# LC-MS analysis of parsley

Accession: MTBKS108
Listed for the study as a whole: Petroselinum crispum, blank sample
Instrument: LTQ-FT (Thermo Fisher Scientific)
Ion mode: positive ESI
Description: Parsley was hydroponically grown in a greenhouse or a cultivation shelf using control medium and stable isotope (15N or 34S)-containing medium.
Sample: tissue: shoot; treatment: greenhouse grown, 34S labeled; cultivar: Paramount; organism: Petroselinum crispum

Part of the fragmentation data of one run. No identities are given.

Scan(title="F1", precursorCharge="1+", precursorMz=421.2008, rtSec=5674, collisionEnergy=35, mz=np.array([159.056,163.049,175.077,177.062,187.115,189.048,200.958,217.143,219.116,227.178,229.095,233.071,245.078,247.140,255.089,261.129,271.102,297.058,299.133,317.217,319.108,335.298,337.174,375.334,385.324,391.411,393.306,403.201]), intensity=np.array([5,11,5,19,10,4,14,5,10,4,12,11,56,26,7,13,4,7,31,6,12,6,29,7,6,5,10,100]))

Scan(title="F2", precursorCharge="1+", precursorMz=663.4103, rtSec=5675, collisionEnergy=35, mz=np.array([267.226,283.208,294.263,311.250,321.896,333.388,334.995,349.329,407.941,414.229,427.493,433.176,453.505,502.583,516.570,517.401,521.490,531.224,552.275,554.272,564.464,573.554,598.331,607.434,608.513,610.422,628.320,646.286]), intensity=np.array([22,5,9,5,6,5,7,7,6,10,7,5,8,27,5,8,9,13,7,6,6,9,6,7,8,7,45,100]))

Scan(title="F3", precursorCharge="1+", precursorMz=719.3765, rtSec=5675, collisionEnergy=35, mz=np.array([269.263,280.063,292.717,340.175,369.213,376.986,439.283,470.250,475.420,476.405,491.356,498.270,507.414,508.219,536.353,552.229,570.792,603.037,620.492,639.192,643.775,645.609,662.781,663.604,674.565,678.531,701.615,702.924]), intensity=np.array([16,13,18,9,18,11,21,13,37,17,19,12,100,11,10,10,16,10,16,11,25,13,18,10,22,11,13,56]))

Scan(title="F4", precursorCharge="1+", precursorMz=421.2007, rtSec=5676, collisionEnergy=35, mz=np.array([163.044,175.124,177.088,187.089,201.147,215.165,217.088,219.145,229.108,233.117,244.990,247.190,261.145,297.008,299.073,319.065,337.241,363.185,375.206,385.306,393.276,403.336]), intensity=np.array([13,5,16,9,12,4,8,6,10,9,53,21,9,4,20,10,23,4,5,5,9,100]))

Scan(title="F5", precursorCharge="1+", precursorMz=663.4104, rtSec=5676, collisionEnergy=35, mz=np.array([267.235,269.203,287.105,308.366,333.043,334.165,350.345,449.253,472.416,492.523,501.529,502.551,504.391,519.333,520.488,530.857,542.532,544.647,552.339,568.543,572.658,592.886,602.422,604.158,608.310,628.194,628.825,646.340]), intensity=np.array([12,16,6,9,8,9,7,9,8,6,14,21,9,11,5,6,8,5,10,7,9,9,6,12,19,15,16,100]))

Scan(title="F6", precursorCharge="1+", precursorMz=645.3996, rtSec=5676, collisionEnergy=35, mz=np.array([187.166,211.174,264.226,270.045,300.309,308.373,309.197,324.095,330.401,342.321,344.309,359.121,360.367,361.275,416.312,433.296,434.274,502.529,530.435,536.283,554.525,572.343,580.462,586.379,592.339,610.301,627.874,628.503]), intensity=np.array([9,7,8,8,7,7,7,14,7,22,7,13,8,8,29,22,24,8,9,7,11,7,8,16,12,53,26,100]))

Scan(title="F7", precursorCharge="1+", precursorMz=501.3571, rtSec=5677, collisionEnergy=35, mz=np.array([149.067,159.170,164.947,173.159,177.027,187.108,195.169,211.137,215.195,235.246,239.053,265.059,269.305,281.093,285.181,289.180,297.315,311.240,353.321,391.381,403.400,409.476,426.894,427.499,443.293,445.425,465.439,483.443]), intensity=np.array([7,6,4,11,10,6,24,4,11,4,8,5,15,5,6,6,7,6,8,22,7,100,4,25,6,12,18,69]))

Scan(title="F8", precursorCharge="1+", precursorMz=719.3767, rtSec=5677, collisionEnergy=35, mz=np.array([304.000,305.274,334.223,337.202,371.242,380.429,428.024,463.500,469.192,507.396,508.280,516.598,523.330,531.089,553.126,562.869,587.932,589.312,601.573,610.628,615.619,624.380,627.566,676.569,701.453,702.230,703.634,710.418]), intensity=np.array([8,11,8,14,24,8,6,12,32,100,28,18,11,12,12,11,9,17,7,7,10,6,12,16,92,13,8,16]))

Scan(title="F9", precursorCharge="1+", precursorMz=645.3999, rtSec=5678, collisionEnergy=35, mz=np.array([197.251,213.017,243.072,264.293,267.259,269.181,270.149,282.734,296.170,319.285,323.370,341.273,342.330,360.354,377.300,378.305,396.339,398.119,416.326,433.357,434.359,482.422,502.368,572.488,586.494,592.625,610.382,628.393]), intensity=np.array([5,6,8,6,7,7,7,6,6,6,6,23,18,12,7,6,8,8,18,12,34,9,11,14,7,16,41,100]))

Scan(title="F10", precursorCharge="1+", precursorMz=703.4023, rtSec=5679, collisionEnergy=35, mz=np.array([453.270,454.308,491.318,492.387,686.391]), intensity=np.array([33,8,100,38,4]))

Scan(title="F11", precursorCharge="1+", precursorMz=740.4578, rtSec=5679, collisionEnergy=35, mz=np.array([256.069,283.093,293.164,311.273,334.409,344.991,347.101,349.200,352.314,388.203,425.754,484.196,543.486,560.053,560.902,578.716,597.777,599.895,628.611,648.160,652.330,665.686,689.268,696.643,704.284,706.576,722.438,723.212]), intensity=np.array([10,19,11,11,4,8,10,9,6,5,9,5,100,7,11,5,17,10,9,7,5,6,7,12,9,12,69,16]))

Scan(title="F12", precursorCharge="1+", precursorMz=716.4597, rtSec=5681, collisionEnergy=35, mz=np.array([232.172,272.133,273.203,297.088,329.314,373.342,385.118,404.198,420.443,444.844,463.383,490.661,499.045,519.342,550.549,553.632,570.210,573.220,574.406,594.219,615.350,655.809,656.799,658.545,669.764,684.342,698.381,699.242]), intensity=np.array([15,15,15,12,39,16,15,17,37,20,28,31,15,14,15,17,20,25,29,22,16,22,15,13,15,37,52,100]))

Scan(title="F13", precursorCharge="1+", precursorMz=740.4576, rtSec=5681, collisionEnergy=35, mz=np.array([299.305,335.377,356.660,372.442,374.097,389.140,422.972,433.401,487.344,508.240,513.513,543.279,560.942,577.458,599.836,606.254,619.217,620.534,623.119,665.940,680.292,681.939,687.240,691.275,706.535,712.524,722.076,732.051]), intensity=np.array([23,9,9,12,7,15,6,15,6,8,7,100,15,11,7,12,10,7,10,17,9,11,22,13,12,11,24,11]))

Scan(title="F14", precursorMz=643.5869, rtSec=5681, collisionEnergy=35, mz=np.array([255.268,273.935,364.028,365.268,383.344,395.224,397.096,425.437,455.471,469.256,479.185,494.214,507.425,533.342,537.694,549.326,551.384,556.359,567.749,583.294,584.188,585.374,587.526,590.724,593.372,596.820,599.487,625.326]), intensity=np.array([10,9,9,7,8,15,7,6,6,9,8,9,8,8,7,7,11,6,10,38,5,6,8,6,11,15,11,100]))

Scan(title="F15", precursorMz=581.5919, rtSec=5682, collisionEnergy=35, mz=np.array([181.193,221.256,235.228,239.037,265.020,279.271,287.089,293.129,313.269,319.320,367.135,377.413,379.304,393.158,395.202,397.338,404.973,413.297,427.220,435.333,440.177,465.324,477.287,521.305,547.632,549.422,563.328,564.670]), intensity=np.array([10,12,7,14,7,12,9,8,16,14,8,8,8,11,17,15,14,11,8,8,12,8,10,22,12,10,100,14]))

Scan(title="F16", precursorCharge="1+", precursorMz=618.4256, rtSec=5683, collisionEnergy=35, mz=np.array([207.110,221.094,225.141,233.241,234.298,255.179,269.308,282.117,285.296,300.260,353.224,364.398,365.330,376.271,377.985,379.340,396.308,415.244,430.828,432.339,443.458,474.823,490.544,495.111,560.535,567.396,582.335,600.457]), intensity=np.array([7,10,12,8,9,8,11,6,9,6,5,9,7,8,5,6,7,6,7,18,6,7,7,5,7,9,31,100]))

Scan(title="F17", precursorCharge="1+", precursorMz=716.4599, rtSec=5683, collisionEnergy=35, mz=np.array([214.156,249.142,300.995,383.408,386.720,445.096,489.010,495.201,503.307,514.474,530.331,548.567,572.890,574.695,583.435,584.361,611.268,614.369,623.546,655.683,657.936,663.147,671.875,681.074,684.316,697.482,698.661,699.310]), intensity=np.array([10,16,14,11,14,27,15,10,54,16,10,21,12,28,12,15,23,24,22,11,17,21,10,17,21,15,100,20]))

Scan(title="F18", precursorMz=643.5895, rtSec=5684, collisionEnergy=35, mz=np.array([219.226,268.157,311.219,370.992,395.118,417.060,430.115,431.484,445.742,449.365,451.322,469.458,471.414,488.374,497.498,513.290,547.264,555.310,560.520,567.293,583.338,587.655,590.440,608.341,611.275,616.706,624.917,625.564]), intensity=np.array([10,11,27,20,17,11,13,14,24,14,13,22,24,10,16,10,12,29,21,16,33,17,21,15,16,30,24,100]))

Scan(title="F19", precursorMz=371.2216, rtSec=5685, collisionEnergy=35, mz=np.array([116.024,161.083,163.113,172.799,174.794,241.202,252.123,254.184,269.045,271.172,273.157,283.119,293.897,295.267,297.269,309.246,311.768,315.146,323.286,325.017,353.087,353.822,355.077]), intensity=np.array([6,5,6,10,5,4,5,4,6,9,5,13,6,11,10,9,8,5,4,13,85,4,100]))

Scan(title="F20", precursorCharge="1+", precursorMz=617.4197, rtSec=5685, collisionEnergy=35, mz=np.array([179.118,221.030,233.195,270.088,273.268,274.198,287.243,311.139,312.341,375.154,379.218,383.473,407.283,413.421,414.342,419.488,432.433,437.266,476.459,490.336,509.220,544.691,558.775,560.508,582.392,599.810,600.486,601.374]), intensity=np.array([10,15,9,9,8,8,9,8,16,10,11,16,11,10,16,9,15,12,8,8,7,8,10,8,58,24,100,8]))

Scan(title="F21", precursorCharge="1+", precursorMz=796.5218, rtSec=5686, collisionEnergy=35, mz=np.array([339.387,379.365,384.268,433.012,455.489,512.040,534.371,552.876,554.131,554.983,565.038,581.388,597.898,599.514,611.822,634.369,637.393,677.946,679.871,704.403,720.489,736.150,749.732,760.871,776.806]), intensity=np.array([9,24,17,11,11,37,7,10,18,11,25,63,30,57,16,24,14,18,23,27,19,12,12,100,8]))

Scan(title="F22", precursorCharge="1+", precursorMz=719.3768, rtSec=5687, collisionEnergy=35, mz=np.array([453.281,491.221,507.665,508.398,509.267,633.539,663.313,675.368,703.511]), intensity=np.array([5,28,8,6,6,5,5,6,100]))

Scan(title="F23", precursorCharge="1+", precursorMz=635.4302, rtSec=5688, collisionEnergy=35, mz=np.array([255.105,289.112,307.106,317.395,334.907,361.337,365.347,388.397,417.315,430.888,461.257,473.451,483.358,494.825,495.438,503.558,505.207,531.684,533.451,557.459,561.351,573.281,575.449,584.027,589.600,599.939,617.251,618.363]), intensity=np.array([8,6,8,8,8,8,9,8,7,14,8,7,8,9,11,8,18,14,13,14,7,14,24,7,9,13,100,28]))

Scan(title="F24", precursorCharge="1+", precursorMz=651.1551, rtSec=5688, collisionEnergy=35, mz=np.array([271.116,519.020,564.916]), intensity=np.array([100,57,7]))

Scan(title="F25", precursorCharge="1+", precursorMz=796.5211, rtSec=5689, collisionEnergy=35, mz=np.array([289.764,349.392,365.440,382.219,403.375,423.175,461.893,467.055,476.340,477.298,484.250,489.884,506.343,563.757,581.512,598.932,599.584,621.042,634.681,655.445,690.065,692.572,733.376,743.155,752.492,760.802,762.870,778.755]), intensity=np.array([7,11,31,11,12,9,11,8,14,19,10,15,11,6,77,32,70,15,9,35,21,25,11,22,10,100,21,26]))

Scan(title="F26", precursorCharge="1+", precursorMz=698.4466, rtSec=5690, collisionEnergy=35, mz=np.array([306.990,501.374,502.518,645.422,646.441,663.104,664.264]), intensity=np.array([5,36,100,54,72,26,28]))

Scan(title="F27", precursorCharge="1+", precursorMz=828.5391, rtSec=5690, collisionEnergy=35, mz=np.array([271.135,501.461,502.370,520.395,548.318,666.124,727.316,781.769,796.414,810.309]), intensity=np.array([5,9,11,13,18,10,6,4,100,14]))

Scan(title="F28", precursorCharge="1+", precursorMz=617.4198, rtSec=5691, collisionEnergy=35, mz=np.array([180.968,227.290,233.128,261.186,287.195,339.343,377.414,427.400,431.318,499.607,559.444,581.412,599.483]), intensity=np.array([4,5,5,4,4,4,4,4,20,6,9,8,100]))

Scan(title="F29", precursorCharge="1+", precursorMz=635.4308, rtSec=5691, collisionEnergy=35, mz=np.array([184.193,286.209,290.245,299.120,306.264,324.348,335.142,391.403,393.260,400.399,476.940,497.600,501.438,517.587,531.717,533.376,534.004,535.313,537.444,557.085,575.447,577.330,581.310,589.637,599.325,617.300,618.438,626.233]), intensity=np.array([7,6,7,5,7,5,7,8,8,6,14,5,13,6,21,9,6,6,6,5,30,15,5,10,11,100,35,6]))

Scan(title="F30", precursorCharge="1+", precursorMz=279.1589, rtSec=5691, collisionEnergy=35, mz=np.array([149.025,204.025,204.849,261.214]), intensity=np.array([26,6,100,9]))

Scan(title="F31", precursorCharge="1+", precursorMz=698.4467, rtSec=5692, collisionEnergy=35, mz=np.array([307.295,409.248,501.369,502.471,519.250,591.517,609.328,644.595,645.320,646.371,662.833,663.651,664.445,680.446,681.381]), intensity=np.array([6,4,94,100,4,5,7,5,75,60,15,23,12,4,6]))

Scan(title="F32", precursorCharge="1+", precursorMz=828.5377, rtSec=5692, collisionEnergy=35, mz=np.array([425.396,501.424,502.341,520.511,548.330,566.407,613.530,622.223,645.422,782.638,796.347,810.461]), intensity=np.array([4,11,10,7,12,10,4,4,7,6,100,15]))

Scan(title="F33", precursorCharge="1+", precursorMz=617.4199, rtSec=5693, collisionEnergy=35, mz=np.array([221.237,223.177,225.197,377.398,389.118,391.389,431.389,445.357,455.437,457.469,499.307,505.290,525.521,541.382,557.215,559.535,575.429,581.256,599.538]), intensity=np.array([4,7,7,5,4,11,25,4,9,4,7,4,6,5,5,22,9,12,100]))

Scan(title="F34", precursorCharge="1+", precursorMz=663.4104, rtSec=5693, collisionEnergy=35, mz=np.array([209.105,271.193,278.223,308.253,340.185,343.123,350.772,360.314,369.265,405.395,412.346,419.265,426.113,450.165,461.504,476.251,493.278,502.249,503.430,519.448,525.668,531.012,537.176,618.620,629.584,634.666,646.977,647.595]), intensity=np.array([12,10,11,17,11,17,7,8,11,14,12,9,9,9,9,8,8,19,9,8,9,7,12,11,48,7,51,100]))

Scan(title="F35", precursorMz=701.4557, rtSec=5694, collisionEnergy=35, mz=np.array([217.077,271.233,307.199,308.983,313.116,337.388,397.019,435.964,466.358,469.448,470.371,483.296,491.206,501.242,503.594,543.118,558.249,571.175,584.198,589.708,599.681,608.936,615.590,629.565,632.396,642.572,669.126,683.523]), intensity=np.array([26,51,40,68,27,28,38,35,33,48,40,35,29,34,82,45,50,30,29,45,38,50,29,57,43,27,38,100]))

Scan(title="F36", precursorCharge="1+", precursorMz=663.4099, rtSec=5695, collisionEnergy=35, mz=np.array([223.235,245.220,306.899,308.944,310.242,324.376,359.329,391.380,435.292,477.446,493.191,501.591,502.520,503.548,507.670,515.498,519.468,521.597,570.460,577.566,591.422,605.326,611.581,619.578,629.040,629.715,646.620,647.388]), intensity=np.array([8,11,13,8,11,9,10,11,13,9,12,15,26,22,8,10,10,11,11,11,28,16,17,8,23,9,9,100]))

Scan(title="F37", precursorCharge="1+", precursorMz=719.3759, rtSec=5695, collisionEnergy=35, mz=np.array([471.208,491.381,508.287,509.284,537.344,675.508,702.774,703.564]), intensity=np.array([9,27,11,6,6,4,6,100]))

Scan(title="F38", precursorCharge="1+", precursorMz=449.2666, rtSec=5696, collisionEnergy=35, mz=np.array([129.069,220.921,251.279,263.142,286.929,291.144,328.799,337.218,361.400,375.162,391.389,393.289,403.073,407.381,421.399,431.303]), intensity=np.array([5,4,5,12,8,11,4,79,8,11,23,17,13,7,6,100]))

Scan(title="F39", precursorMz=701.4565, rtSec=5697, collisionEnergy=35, mz=np.array([245.171,275.141,297.871,325.119,351.134,357.076,375.979,379.302,421.106,431.235,448.742,452.305,469.083,470.349,471.529,473.688,483.279,487.024,503.554,511.470,515.209,525.222,525.900,581.374,613.183,648.225,669.514,683.486]), intensity=np.array([43,34,32,30,32,100,65,34,40,36,71,27,95,77,42,38,53,83,30,42,36,28,30,38,48,66,43,65]))

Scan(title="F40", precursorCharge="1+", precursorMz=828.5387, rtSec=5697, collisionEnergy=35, mz=np.array([311.339,415.245,418.473,464.238,491.213,503.601,520.198,521.320,530.507,535.610,547.485,549.485,557.297,567.505,583.409,614.267,617.473,646.717,651.191,654.398,771.311,796.485,797.453,811.457]), intensity=np.array([5,9,11,17,11,10,15,15,4,12,5,18,10,11,4,8,5,5,7,11,7,41,100,62]))

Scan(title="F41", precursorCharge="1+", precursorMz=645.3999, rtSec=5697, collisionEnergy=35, mz=np.array([189.070,195.157,267.295,270.241,295.269,296.305,327.210,341.372,342.285,359.837,361.025,378.441,395.242,396.429,399.166,416.475,417.387,434.366,435.313,501.351,555.265,587.237,591.475,593.320,610.968,611.627,628.310,629.486]), intensity=np.array([8,8,10,13,7,12,8,12,11,7,18,7,7,8,9,13,7,33,17,10,9,7,17,12,13,35,12,100]))

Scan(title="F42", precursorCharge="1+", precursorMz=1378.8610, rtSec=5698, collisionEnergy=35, mz=np.array([874.189,984.085,1224.971,1229.260]), intensity=np.array([33,100,23,25]))

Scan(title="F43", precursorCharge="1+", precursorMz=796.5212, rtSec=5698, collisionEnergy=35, mz=np.array([251.306,372.205,383.060,396.412,413.328,414.309,456.388,483.376,489.192,543.454,561.243,582.514,591.372,597.557,600.549,607.722,623.643,634.504,635.300,734.147,734.879,748.328,748.998,753.775,761.981,763.433,769.868,779.512]), intensity=np.array([11,13,11,12,17,14,20,17,18,14,12,100,15,16,44,13,12,10,22,31,11,13,14,15,37,16,11,18]))

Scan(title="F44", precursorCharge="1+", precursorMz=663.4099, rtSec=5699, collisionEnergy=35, mz=np.array([267.250,269.222,285.184,307.217,309.336,341.246,359.241,411.343,413.157,415.241,433.303,499.484,501.314,519.395,585.434,607.298,609.297,627.523,645.362]), intensity=np.array([14,8,6,8,5,7,4,7,7,7,5,6,48,13,5,4,11,35,100]))

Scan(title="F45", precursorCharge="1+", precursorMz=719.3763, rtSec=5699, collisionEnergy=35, mz=np.array([339.305,375.948,420.409,469.305,470.275,487.462,507.286,521.491,575.998,584.532,585.768,645.155,658.538,661.296,682.838,700.573]), intensity=np.array([4,4,5,54,4,5,100,6,4,8,5,5,6,9,5,14]))

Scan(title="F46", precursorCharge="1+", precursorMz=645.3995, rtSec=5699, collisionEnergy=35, mz=np.array([195.023,207.882,209.022,263.257,269.275,270.194,271.267,275.316,299.283,320.372,324.341,339.858,342.356,343.354,360.210,361.377,363.255,396.203,399.413,416.383,417.406,434.306,435.358,503.396,591.412,611.518,628.837,629.466]), intensity=np.array([12,10,10,11,21,15,13,12,13,11,12,11,19,14,14,23,12,17,14,18,27,21,30,14,12,58,26,100]))

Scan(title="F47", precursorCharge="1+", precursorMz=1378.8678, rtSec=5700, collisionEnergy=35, mz=np.array([575.315,803.276,1102.527]), intensity=np.array([73,50,100]))

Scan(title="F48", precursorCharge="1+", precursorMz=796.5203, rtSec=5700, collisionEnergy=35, mz=np.array([376.794,389.470,437.216,477.011,505.380,551.198,572.318,581.972,595.400,596.495,599.370,600.854,607.337,609.806,623.261,629.666,635.253,655.567,674.079,691.402,708.961,733.999,737.292,744.675,761.934,762.549,773.671,780.233]), intensity=np.array([28,21,26,16,32,22,28,32,23,22,21,29,22,21,16,48,31,31,29,18,25,18,19,48,100,52,28,25]))

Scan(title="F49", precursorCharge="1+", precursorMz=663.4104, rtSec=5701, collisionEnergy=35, mz=np.array([213.130,215.214,233.212,267.216,269.143,285.239,307.241,309.263,341.337,359.148,377.182,395.233,411.284,413.328,415.288,433.313,451.160,501.341,517.417,519.459,543.385,571.354,591.393,607.304,609.373,615.456,627.343,645.379]), intensity=np.array([4,5,4,15,9,4,8,8,5,5,7,5,5,6,6,7,7,59,5,14,5,6,4,4,16,5,36,100]))

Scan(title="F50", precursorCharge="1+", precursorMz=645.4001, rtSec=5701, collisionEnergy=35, mz=np.array([195.086,213.152,239.186,267.131,269.258,273.336,285.198,287.219,295.292,305.266,307.354,323.267,339.324,341.289,359.370,377.345,395.356,397.262,415.296,433.332,501.294,517.428,553.345,571.302,591.529,597.453,609.490,627.392]), intensity=np.array([8,9,7,9,25,6,7,7,6,9,11,19,13,33,26,10,22,9,27,46,12,6,8,13,11,6,58,100]))

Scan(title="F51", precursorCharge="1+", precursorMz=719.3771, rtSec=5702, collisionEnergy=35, mz=np.array([325.105,469.308,487.278,507.149,584.269,647.320,673.386,700.428,701.837,710.296]), intensity=np.array([4,38,5,100,8,7,5,15,5,4]))
